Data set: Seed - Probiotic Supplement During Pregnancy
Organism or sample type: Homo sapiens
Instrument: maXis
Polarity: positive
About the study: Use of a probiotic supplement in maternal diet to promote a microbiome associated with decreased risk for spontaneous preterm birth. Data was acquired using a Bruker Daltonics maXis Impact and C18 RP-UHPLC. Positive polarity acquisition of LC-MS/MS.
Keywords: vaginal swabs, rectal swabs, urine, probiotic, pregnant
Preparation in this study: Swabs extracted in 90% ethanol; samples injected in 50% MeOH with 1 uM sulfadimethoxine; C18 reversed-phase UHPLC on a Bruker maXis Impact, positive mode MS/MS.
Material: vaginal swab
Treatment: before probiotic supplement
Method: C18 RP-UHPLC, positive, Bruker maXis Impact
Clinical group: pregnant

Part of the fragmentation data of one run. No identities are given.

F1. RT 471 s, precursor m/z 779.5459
-----
779.549:100
777.524:6
776.517:12
-----

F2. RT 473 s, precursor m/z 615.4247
-----
615.423:100
613.432:8
540.007:7
-----

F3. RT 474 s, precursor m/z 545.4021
-----
545.400:100
543.349:7
117.089:5
-----

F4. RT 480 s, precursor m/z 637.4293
-----
637.430:100
635.413:6
634.452:7
634.415:4
519.258:3
-----

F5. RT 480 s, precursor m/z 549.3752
-----
549.376:100
547.406:6
547.361:8
547.315:4
546.404:9
-----

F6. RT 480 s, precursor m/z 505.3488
-----
505.347:100
503.384:5
502.379:24
-----

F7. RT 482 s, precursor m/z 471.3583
-----
471.360:100
469.436:18
468.442:20
369.357:22
368.349:27
363.170:35
312.297:14
311.293:23
307.108:32
251.042:23
-----

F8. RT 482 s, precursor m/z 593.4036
-----
593.403:100
591.435:8
591.361:4
590.434:11
412.366:18
411.361:36
-----

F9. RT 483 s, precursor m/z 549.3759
-----
549.377:100
547.354:5
546.402:6
287.149:3
-----

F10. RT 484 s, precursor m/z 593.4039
-----
593.401:100
591.431:7
591.377:7
590.428:26
429.373:5
412.365:8
411.361:33
394.353:7
393.348:7
135.116:6
-----

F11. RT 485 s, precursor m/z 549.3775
-----
549.376:100
547.406:11
547.369:5
546.406:18
298.343:4
-----

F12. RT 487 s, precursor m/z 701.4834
-----
701.482:100
699.481:7
699.449:4
698.444:8
-----
